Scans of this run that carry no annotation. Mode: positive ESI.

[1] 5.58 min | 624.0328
# HIGH, over 30%
622.0287
# MID, 10 to 30%
540.0042
# LOW, up to 10%
624.0312; 622.1465; 558.0203; 477.9878; 476.9959; 475.9957; 455.9840; 415.9729; 413.9812; 393.9719; 351.9601; 331.9564; 292.9299; 269.9375; 196.0972; 180.1026

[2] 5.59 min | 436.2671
# HIGH, over 30%
207.0926; 124.0383
# MID, 10 to 30%
375.1620; 354.9331; 299.0037; 274.1177; 265.0794; 245.0798; 239.1170; 235.0981; 223.0236; 212.1030; 208.0953; 193.0761; 192.0843; 142.0831; 131.0809; 125.0411

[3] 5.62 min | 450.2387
# HIGH, over 30%
431.3364; 430.3314; 325.1545
# MID, 10 to 30%
326.1577; 310.1267; 128.0705
# LOW, up to 10%
450.2400; 432.3333; 327.1356; 293.1348; 267.1343; 255.2129; 252.1208; 250.1085; 180.0964; 156.0968; 126.0926; 100.0712

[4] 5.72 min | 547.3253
# HIGH, over 30%
547.3238; 423.2483; 422.2432; 299.1714; 298.1672; 297.1596; 272.1530
# MID, 10 to 30%
424.2509; 271.1449
# LOW, up to 10%
545.3187; 420.2261; 300.1753; 285.1571; 283.1424; 273.1519; 271.1806; 233.1001; 180.1013

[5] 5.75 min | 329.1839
# HIGH, over 30%
329.1840
# MID, 10 to 30%
220.0620; 182.1163; 148.0735
# LOW, up to 10%
295.1698; 255.1164; 204.0974; 196.1067; 176.0121; 174.0450; 159.9711; 149.1707; 148.0924; 140.9906; 138.0906; 122.0787; 120.0839; 110.0935

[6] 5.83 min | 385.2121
# HIGH, over 30%
260.1251
# MID, 10 to 30%
348.2651; 310.0790; 309.1032; 275.1111; 273.1168; 258.1159; 200.1052; 187.1507; 180.1014; 170.8578; 162.1051; 155.0839; 153.0873; 150.0996; 130.0906; 126.0904; 121.0989

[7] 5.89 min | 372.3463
# HIGH, over 30%
372.3487
# MID, 10 to 30%
216.1970
# LOW, up to 10%
287.9477; 263.0640; 257.1080; 233.9325; 218.9107; 218.0323; 214.1839; 202.2198; 196.0763; 184.2063; 180.1044; 175.0931; 165.1284; 159.0800; 141.0543; 111.0782

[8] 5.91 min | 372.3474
# HIGH, over 30%
372.3479
# MID, 10 to 30%
347.1127; 331.1648; 310.1493; 257.0410; 256.0905; 251.0469; 241.1500; 233.0486; 219.1666; 219.1048; 216.1949; 202.2173; 181.0852; 173.1338; 147.0662; 129.0950; 129.0483

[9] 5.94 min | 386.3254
# HIGH, over 30%
386.3242
# MID, 10 to 30%
216.1955
# LOW, up to 10%
353.2609; 343.1501; 333.2730; 330.8209; 318.6570; 294.1666; 287.1216; 221.1661; 209.0397; 199.1441; 196.0009; 149.0930; 130.0656; 101.0578; 98.9725; 56.9442

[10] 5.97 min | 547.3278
# HIGH, over 30%
300.1787; 299.1741
# MID, 10 to 30%
547.3238; 180.0978
# LOW, up to 10%
545.3021; 470.2750; 428.2463; 417.1024; 394.1142; 382.6525; 360.0327; 332.1853; 301.1854; 238.0882; 179.0977; 162.0899; 127.0434; 49.0470

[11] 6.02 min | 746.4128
# HIGH, over 30%
746.4124; 621.3264; 329.1507; 180.1031
# MID, 10 to 30%
666.2764; 622.3286; 550.6351; 523.1093; 485.1730; 473.0671; 454.2368; 330.1521; 317.1583; 308.1642; 293.2063; 257.1367; 166.0877; 126.0936

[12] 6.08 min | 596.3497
# HIGH, over 30%
593.3227; 470.2650; 468.2377; 467.2361; 300.1436
# MID, 10 to 30%
596.3536; 473.2853; 471.2706; 469.2404; 466.2340; 345.1792; 301.1476; 299.1386; 180.0995; 167.0933; 148.0755
# LOW, up to 10%
343.1620; 338.1099

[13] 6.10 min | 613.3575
# HIGH, over 30%
180.1023
# MID, 10 to 30%
305.1861; 181.1047
# LOW, up to 10%
554.8033; 486.2525; 460.1816; 361.1768; 350.0072; 330.1370; 318.0685; 312.1375; 311.1350; 306.1876; 303.1780; 186.8899; 183.0777; 126.0913; 95.0880

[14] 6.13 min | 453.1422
# HIGH, over 30%
235.0975; 207.0921; 180.0812
# MID, 10 to 30%
208.0968; 206.0814; 190.0650; 178.0761
# LOW, up to 10%
293.1857; 243.0923; 236.1008; 201.0377; 191.0706; 181.0880; 179.1217; 167.0717; 160.1111; 152.0615; 139.1016

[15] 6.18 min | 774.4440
# HIGH, over 30%
774.4423; 650.3635; 649.3610; 358.1834; 357.1829; 180.1010
# MID, 10 to 30%
651.3626; 483.2638; 482.2664; 470.2754; 345.1803; 303.1723
# LOW, up to 10%
772.4318; 471.2742; 359.1866; 296.1321; 291.1296; 287.1405

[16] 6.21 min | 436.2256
# HIGH, over 30%
144.0454
# MID, 10 to 30%
307.0977; 168.0996; 145.0494
# LOW, up to 10%
397.2387; 361.0866; 345.1878; 331.2144; 324.1884; 305.0841; 293.9457; 266.0063; 187.1225; 127.0974; 126.0925; 120.0787; 113.0331; 93.0638

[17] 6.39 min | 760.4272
# HIGH, over 30%
760.4298; 343.1661; 180.1026
# MID, 10 to 30%
603.9435; 588.2250; 511.0546; 472.2515; 469.2459; 468.2487; 403.0952; 344.1665; 343.2032; 315.0977; 305.1949; 293.1827; 275.1674; 124.0789
# LOW, up to 10%
309.1629

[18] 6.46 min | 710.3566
# HIGH, over 30%
309.1277; 281.1322
# MID, 10 to 30%
282.1360
# LOW, up to 10%
710.3644; 658.8218; 513.2483; 439.1768; 438.1707; 311.1243; 303.1635; 285.1280; 257.1355; 253.0887; 225.0714; 215.1390; 214.0550; 115.0889; 110.0693

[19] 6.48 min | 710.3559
# HIGH, over 30%
309.1263; 281.1328
# MID, 10 to 30%
710.3602; 438.1668; 283.1322; 282.1350; 225.0696; 110.0697
# LOW, up to 10%
649.3155; 627.2908; 439.1715; 400.1693; 349.1214; 310.1325; 285.1261; 251.0995; 214.0497; 196.0453

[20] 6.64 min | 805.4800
# HIGH, over 30%
513.3060; 305.1870; 209.1265; 180.1032; 148.1117
# MID, 10 to 30%
617.3281; 514.3112; 502.3056; 501.2993; 388.2207; 79.0657
# LOW, up to 10%
661.6613; 640.3760; 477.2264; 401.1526; 308.1606; 183.0807; 107.0881

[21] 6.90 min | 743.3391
# HIGH, over 30%
207.0904; 180.1026
# MID, 10 to 30%
741.2711; 721.9752; 595.3364; 439.1720; 418.6956; 403.1391; 358.1772; 339.1638; 255.1356; 235.0999; 223.0918; 208.0952; 206.0930; 181.1039; 169.0509; 52.9531

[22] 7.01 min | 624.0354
# HIGH, over 30%
622.0298
# MID, 10 to 30%
540.0046
# LOW, up to 10%
624.0338; 559.0312; 558.0126; 541.0090; 477.9930; 475.9898; 455.9874; 415.9739; 413.9722; 351.9614; 349.9591; 332.9352; 331.9569; 329.9540; 309.9546; 270.9818

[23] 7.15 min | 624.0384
# HIGH, over 30%
622.0293
# MID, 10 to 30%
540.0062
# LOW, up to 10%
624.0403; 622.2421; 558.0172; 478.9859; 477.9913; 455.9883; 415.9716; 413.9789; 395.9634; 393.9712; 351.9628; 331.9535; 329.9603; 290.9290; 274.9376; 125.9919

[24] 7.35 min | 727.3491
# HIGH, over 30%
180.1030
# MID, 10 to 30%
423.1679; 377.1539; 207.0926; 192.0800; 181.1040
# LOW, up to 10%
425.1713; 424.1700; 407.1554; 405.1621; 379.1557; 378.1528; 305.1868; 235.0978; 208.0963; 191.0792; 171.0685; 126.0914

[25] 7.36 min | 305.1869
# HIGH, over 30%
180.1022
# MID, 10 to 30%
246.1426; 245.0772; 223.1487; 190.1079; 189.0869; 189.0213; 187.1539; 162.0977; 161.1301; 150.0902; 139.0995; 138.0872; 136.9395; 136.1233; 133.0641; 121.0908; 95.0863

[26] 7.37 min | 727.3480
# HIGH, over 30%
207.0911; 180.1022
# MID, 10 to 30%
423.1691; 377.1510; 235.0983; 192.0802; 181.1054
# LOW, up to 10%
425.1650; 424.1717; 407.1554; 405.1577; 379.1539; 365.1431; 305.1861; 259.1049; 236.1015; 208.0955; 126.0916

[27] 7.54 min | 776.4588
# HIGH, over 30%
485.2832; 484.2802; 180.1019
# MID, 10 to 30%
359.1976; 305.1845; 181.1042
# LOW, up to 10%
627.7136; 521.2789; 486.2822; 447.5291; 384.2364; 360.2007; 306.1858; 304.1688; 303.1720; 299.1681; 245.1236; 126.0887

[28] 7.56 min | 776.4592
# HIGH, over 30%
484.2785; 305.1820; 180.1027
# MID, 10 to 30%
486.2926; 485.2842; 359.1985; 181.1044
# LOW, up to 10%
657.6187; 579.6759; 461.1164; 440.2937; 424.2595; 360.1989; 358.1049; 306.1883; 303.1656; 139.1463; 120.0797

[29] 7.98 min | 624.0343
# HIGH, over 30%
622.0287
# MID, 10 to 30%
540.0067; 477.9878
# LOW, up to 10%
624.0314; 558.0118; 541.0058; 475.9893; 455.9891; 415.9731; 413.9757; 393.9709; 353.9382; 331.9543; 292.9262; 290.9180; 289.9416; 245.9381; 144.0040

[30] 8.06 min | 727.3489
# HIGH, over 30%
405.1571; 207.0918; 180.1018
# MID, 10 to 30%
425.1643; 423.1693; 407.1551; 377.1535; 235.0961; 181.1052
# LOW, up to 10%
424.1693; 406.1588; 379.1628; 341.1765; 305.1877; 258.1009; 208.0958; 192.0809; 138.0945

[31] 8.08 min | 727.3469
# HIGH, over 30%
377.1517; 207.0919; 180.1047
# MID, 10 to 30%
516.5695; 438.1890; 437.1876; 425.1720; 423.1639; 407.1526; 406.1609; 405.1579; 379.1538; 307.2314; 305.1892; 259.0558; 235.0933; 181.1026; 124.0213

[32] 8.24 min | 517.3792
# HIGH, over 30%
517.3820
# MID, 10 to 30%
515.3756; 500.2382; 487.3801; 461.3039; 427.1205; 417.3831; 383.1275; 357.1199; 325.0728; 304.0397; 293.1825; 260.9437; 242.0585; 207.0923; 161.1324; 116.0602; 105.0736

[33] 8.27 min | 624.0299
# HIGH, over 30%
622.0297
# MID, 10 to 30%
540.0040
# LOW, up to 10%
624.0384; 558.0193; 541.0043; 519.9965; 477.9889; 475.9922; 457.9820; 455.9875; 415.9730; 413.9737; 393.9704; 351.9576; 331.9503; 290.9259; 290.0088; 287.9473

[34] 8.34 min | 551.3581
# HIGH, over 30%
259.1815; 180.1028; 136.1116
# MID, 10 to 30%
549.3388; 454.3527; 453.3344; 426.2756; 412.9447; 305.1790; 301.1863; 168.0988; 161.1318
# LOW, up to 10%
471.3529; 317.2133; 260.1841; 149.1274; 137.1186; 122.1075

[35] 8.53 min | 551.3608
# HIGH, over 30%
180.1024; 136.1125
# MID, 10 to 30%
259.1806; 181.1057
# LOW, up to 10%
411.2577; 305.1931; 275.0192; 261.1977; 260.1857; 249.1766; 187.1510; 180.1351; 180.0285; 173.9928; 129.0477; 126.0930; 122.0903; 109.0616

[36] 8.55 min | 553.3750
# HIGH, over 30%
180.1016
# MID, 10 to 30%
181.1079; 136.1122
# LOW, up to 10%
453.1858; 447.4997; 366.9913; 317.1479; 313.9452; 305.1891; 302.2125; 278.9392; 262.1983; 261.1955; 259.1819; 247.1694; 182.1120; 137.1193; 126.0919

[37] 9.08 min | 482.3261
# HIGH, over 30%
309.2560; 165.0899; 145.0996
# MID, 10 to 30%
373.2659; 355.2620; 329.1970; 327.2715; 320.2496; 310.2693; 295.2014; 215.1807; 213.1635; 163.1449; 159.1155; 149.1336; 147.1134; 146.1047; 110.0584

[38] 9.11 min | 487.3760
# HIGH, over 30%
487.3780
# MID, 10 to 30%
401.1588; 349.2339; 261.1497; 237.1530; 187.1479; 175.1476
# LOW, up to 10%
407.3393; 355.1099; 343.1326; 300.1570; 191.1767; 173.1356; 165.1312; 159.1154; 147.0159; 142.0028; 119.0852

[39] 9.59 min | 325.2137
# HIGH, over 30%
325.2123
# MID, 10 to 30%
323.1663; 290.9778; 288.0489; 175.1483
# LOW, up to 10%
313.2036; 285.2724; 265.8731; 245.2200; 221.1930; 210.9208; 203.1361; 202.9152; 171.0105; 149.0957; 142.9422; 109.1010; 106.0703

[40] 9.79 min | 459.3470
# HIGH, over 30%
149.0963
# MID, 10 to 30%
242.9594; 239.1050; 150.0969
# LOW, up to 10%
393.7836; 358.8803; 345.2712; 342.2650; 320.2066; 319.1866; 283.1380; 251.2141; 163.1456; 159.1153; 120.0798; 118.9606; 109.1032; 104.1263

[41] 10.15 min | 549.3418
# HIGH, over 30%
257.1656
# MID, 10 to 30%
422.2356; 258.1676; 180.1013
# LOW, up to 10%
392.2189; 378.2022; 332.1731; 285.1683; 259.1985; 259.1646; 242.1389; 229.1731; 214.1519; 185.1792; 184.9007; 181.1049; 149.0908; 147.1169

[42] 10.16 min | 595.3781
# HIGH, over 30%
595.3828
# MID, 10 to 30%
301.1483
# LOW, up to 10%
492.5369; 481.1471; 469.2401; 319.2235; 313.2038; 300.1324; 295.1053; 275.7776; 212.0656; 201.0761; 190.1788; 183.0591; 180.1315; 179.0075; 166.0851; 140.1116

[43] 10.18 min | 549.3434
# HIGH, over 30%
257.1652
# MID, 10 to 30%
259.1902; 258.1666; 149.0980
# LOW, up to 10%
466.2341; 465.2553; 465.0725; 459.3248; 422.2345; 377.2939; 323.2488; 301.1423; 247.2018; 201.0111; 199.1105; 179.1643; 166.1038; 155.0667

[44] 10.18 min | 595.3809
# HIGH, over 30%
595.3786
# MID, 10 to 30%
373.1435; 314.2161; 301.1407; 279.9957
# LOW, up to 10%
573.3055; 553.2733; 469.7007; 448.3322; 370.3381; 342.9404; 341.1948; 313.2116; 224.0787; 184.0043; 180.0941; 173.0396; 124.1165

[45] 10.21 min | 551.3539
# HIGH, over 30%
551.3502
# MID, 10 to 30%
526.2185; 509.2584; 465.2343; 371.1226; 327.2205; 298.7906; 267.0020; 258.1703; 257.1633; 239.9383; 217.1671; 184.8789; 153.1346; 95.0822
# LOW, up to 10%
466.2332; 434.2547; 158.1062

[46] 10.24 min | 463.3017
# HIGH, over 30%
463.3029
# MID, 10 to 30%
377.1925; 337.1595; 135.1161
# LOW, up to 10%
419.2447; 393.0929; 357.8562; 340.9627; 324.0697; 292.9644; 244.2340; 233.1546; 225.9033; 187.1181; 166.1029; 149.0965; 135.0777; 127.0546

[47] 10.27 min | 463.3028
# HIGH, over 30%
463.3021
# MID, 10 to 30%
419.2543; 350.9190; 345.2340; 258.0268; 249.1357; 221.1191; 149.0968
# LOW, up to 10%
362.1144; 338.1573; 301.1442; 248.0952; 215.9679; 195.1033; 177.1269; 140.0622; 127.0345; 111.0468

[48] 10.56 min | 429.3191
# HIGH, over 30%
429.3170; 165.0914
# MID, 10 to 30%
205.1247; 109.0990
# LOW, up to 10%
407.2082; 389.2037; 385.1770; 355.2168; 336.2012; 218.0265; 179.1087; 177.1058; 147.1171; 145.1035; 141.0851; 137.0922; 123.0736; 66.8955

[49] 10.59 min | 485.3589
# HIGH, over 30%
485.3593
# MID, 10 to 30%
321.2766
# LOW, up to 10%
479.7357; 466.3857; 453.1902; 361.0827; 322.8297; 322.2825; 320.1780; 293.9592; 222.0542; 219.1962; 201.0254; 173.9666; 173.0633; 149.0715; 145.9740; 109.0575

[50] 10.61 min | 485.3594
# HIGH, over 30%
485.3590; 321.2757
# LOW, up to 10%
482.3688; 450.0726; 419.3104; 383.0693; 345.1566; 324.0558; 315.1685; 272.8905; 246.0145; 215.9797; 215.0284; 206.0019; 175.1510; 167.0986; 158.9614; 157.0982

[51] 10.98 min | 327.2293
# HIGH, over 30%
327.2298
# MID, 10 to 30%
263.9062; 136.0151
# LOW, up to 10%
325.2200; 261.8886; 244.1039; 240.2650; 223.1455; 221.1339; 186.2276; 155.0916; 139.0080; 135.1171; 121.0991; 119.0494; 117.9589; 100.0772; 95.0842

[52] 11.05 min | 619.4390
# HIGH, over 30%
619.4346; 558.0170; 540.0076; 477.9891; 415.9704; 413.9762; 393.9702; 353.9622; 287.9482
# MID, 10 to 30%
501.7107; 475.9877; 455.9869; 391.9742; 333.9560; 332.9449; 329.9577; 327.1762; 269.9331

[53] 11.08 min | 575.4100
# HIGH, over 30%
575.4116
# MID, 10 to 30%
573.3874; 510.2017; 497.1003; 489.4145; 399.2140; 354.1514; 332.1968; 302.1436; 301.1415; 261.1430; 253.1206; 248.2112; 240.2775; 217.9855; 164.9268; 151.0291; 150.9583

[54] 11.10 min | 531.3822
# HIGH, over 30%
531.3882
# MID, 10 to 30%
496.8521; 414.2057; 237.1633; 201.2538; 189.0375
# LOW, up to 10%
520.3627; 515.3734; 427.0139; 393.4799; 319.8545; 313.9699; 305.2472; 222.1194; 179.0688; 178.8879; 178.0939; 119.0820

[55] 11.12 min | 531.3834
# HIGH, over 30%
531.3851
# MID, 10 to 30%
396.1851; 368.8670; 320.1458; 308.9043; 265.1863; 164.0067; 134.9484
# LOW, up to 10%
515.3549; 445.1687; 444.8333; 352.8093; 343.1688; 337.2076; 256.2195; 253.9844; 159.1201; 148.0731

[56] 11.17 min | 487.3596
# HIGH, over 30%
487.3611
# MID, 10 to 30%
422.1439; 177.0528
# LOW, up to 10%
461.2501; 431.2302; 427.7411; 421.1643; 351.2431; 342.0799; 329.2000; 292.7981; 257.2292; 243.1049; 212.0482; 181.0213; 166.0595; 121.0641; 109.9790

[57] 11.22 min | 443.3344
# HIGH, over 30%
443.3336
# MID, 10 to 30%
264.0970; 121.0642
# LOW, up to 10%
358.2292; 343.9134; 339.1893; 327.1873; 316.1681; 261.0532; 257.1592; 218.8874; 177.1323; 161.1330; 159.1504; 147.1146; 140.0694; 125.9839; 111.1097

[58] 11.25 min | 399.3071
# HIGH, over 30%
399.3074
# MID, 10 to 30%
397.3355; 343.2166; 240.2341; 149.1077
# LOW, up to 10%
397.3688; 356.9958; 336.2664; 281.1211; 250.1060; 186.9333; 171.0748; 169.0027; 168.0015; 155.0865; 136.9206; 117.9597; 116.9699

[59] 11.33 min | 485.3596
# HIGH, over 30%
485.3607
# LOW, up to 10%
398.9870; 385.1257; 354.1956; 345.2411; 343.1870; 321.2763; 282.0449; 267.1579; 205.8590; 182.1110; 165.0976; 157.9862; 144.9596; 143.9944; 111.1158; 98.9231; 95.0802

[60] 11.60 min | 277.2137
# HIGH, over 30%
149.0231
# MID, 10 to 30%
261.1496; 231.2529; 219.0581; 213.9208; 207.1162; 196.9542; 195.9067; 186.8875; 180.9089; 174.9171; 169.9267; 164.1161; 153.0168; 150.0349; 135.0756; 132.0525; 109.0659

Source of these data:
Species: Homo sapiens
Mass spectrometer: maXis
Study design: MS/MS data were collected from human stool samples in a time course study.
Material: stool
Method: maXis instrument, MS/MS
Title: Human Stool Study from Human Stool
MassIVE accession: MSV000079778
